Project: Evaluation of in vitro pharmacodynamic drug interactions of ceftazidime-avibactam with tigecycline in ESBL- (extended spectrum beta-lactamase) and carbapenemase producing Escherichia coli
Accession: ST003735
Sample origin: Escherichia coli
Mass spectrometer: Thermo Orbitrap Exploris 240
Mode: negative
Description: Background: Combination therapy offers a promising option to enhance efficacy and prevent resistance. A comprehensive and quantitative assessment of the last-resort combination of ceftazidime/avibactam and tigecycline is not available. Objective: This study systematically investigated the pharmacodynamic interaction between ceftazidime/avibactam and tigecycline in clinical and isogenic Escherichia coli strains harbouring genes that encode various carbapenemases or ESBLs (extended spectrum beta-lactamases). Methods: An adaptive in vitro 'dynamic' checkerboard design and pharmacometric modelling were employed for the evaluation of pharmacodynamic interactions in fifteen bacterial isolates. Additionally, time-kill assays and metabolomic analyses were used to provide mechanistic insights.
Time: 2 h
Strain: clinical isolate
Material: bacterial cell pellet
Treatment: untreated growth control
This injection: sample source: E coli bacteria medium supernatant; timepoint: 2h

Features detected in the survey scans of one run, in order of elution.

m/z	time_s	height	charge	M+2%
569.4728	41	3.6e5	1	-
314.0779	41	3.0e5	-	-
92.0255	41	3.0e5	-	-
452.3749	41	2.5e5	-	-
435.4214	41	2.5e5	-	-
626.5476	41	2.5e5	-	-
555.5361	41	2.2e5	1	-
166.0407	41	2.1e5	-	-
539.4799	41	2.0e5	-	-
384.3491	41	1.8e5	-	-
167.0379	41	1.6e5	-	-
329.0473	41	1.6e5	-	-
444.3700	41	1.6e5	-	-
653.5333	41	1.5e5	-	-
173.0836	41	1.4e5	-	-
149.0097	41	1.3e5	-	-
519.5149	41	1.3e5	-	-
324.2911	41	1.2e5	-	-
625.5047	41	1.2e5	-	-
583.4946	41	9.3e4	-	-
553.5205	41	8.4e4	-	-
313.0788	41	1.6e6	-	-
493.4994	41	1.5e6	1	-
485.2830	41	1.3e6	1	-
449.4369	41	9.9e5	1	-
310.2755	41	9.4e5	-	-
491.4837	41	8.6e5	1	-
535.5462	41	8.6e5	1	-
727.5662	41	6.9e5	1	-
571.4977	41	6.0e5	1	32
577.5933	41	5.9e5	1	-
726.5585	41	4.8e5	-	-
533.5305	41	4.8e5	1	34
395.3901	41	4.5e5	-	-
575.5775	41	3.9e5	1	-
599.5302	41	3.6e5	-	-
352.2136	41	3.5e5	-	-
393.3745	41	3.2e5	-	-
485.4216	41	2.8e5	-	-
429.3954	41	2.7e5	-	-
437.4370	41	2.7e5	1	-
296.2597	41	2.6e5	-	-
715.5451	41	2.5e5	-	-
667.5459	41	2.4e5	-	-
701.5303	41	2.3e5	1	-
412.3804	41	2.2e5	-	-
463.4525	41	2.1e5	-	-
328.2862	41	2.1e5	-	-
442.3906	41	2.0e5	-	-
338.3071	41	2.0e5	-	-
352.3228	41	1.9e5	-	-
443.4111	41	1.9e5	-	-
477.4681	41	1.8e5	-	-
668.5497	41	1.8e5	-	-
725.5512	41	1.8e5	-	-
513.4890	41	1.8e5	-	-
313.2864	41	1.7e5	-	-
557.1085	41	1.6e5	-	-
609.5220	41	1.6e5	-	-
370.3335	41	1.6e5	-	-
441.3957	41	1.5e5	-	-
543.4649	41	1.5e5	-	-
459.4060	41	1.5e5	-	-
521.5307	41	1.4e5	-	-
547.5462	41	1.3e5	-	-
209.1549	41	1.3e5	-	-
601.5257	41	1.3e5	-	-
483.4063	41	1.3e5	-	-
385.3695	41	1.2e5	-	-
563.5522	41	9.6e4	-	-
705.5974	41	9.3e4	-	-
407.3901	42	2.0e6	1	-
451.4526	42	1.9e6	1	-
157.1236	42	1.5e6	-	-
423.4213	42	1.2e6	1	-
465.4681	42	9.9e5	1	-
507.5148	42	8.2e5	1	-
428.3752	42	7.6e5	1	-
396.3491	42	5.5e5	1	-
351.3274	42	5.4e5	1	-
549.5618	42	5.1e5	1	-
126.9052	42	4.6e5	-	-
619.6399	42	4.4e5	1	-
297.0473	42	3.9e5	-	-
423.3851	42	3.9e5	-	-
401.3280	42	3.7e5	-	-
236.1056	42	3.5e5	-	-
471.4421	42	3.2e5	-	-
443.3748	42	3.0e5	-	-
396.2189	42	3.0e5	-	-
465.4317	42	2.9e5	-	-
167.0716	42	2.8e5	-	-
91.0222	42	2.6e5	-	-
848.5343	42	2.6e5	-	-
591.6089	42	2.5e5	1	-
386.3284	42	2.5e5	-	-
443.2481	42	2.5e5	-	-
507.4787	42	2.2e5	-	-
425.3643	42	2.2e5	-	-
426.3598	42	2.0e5	-	-
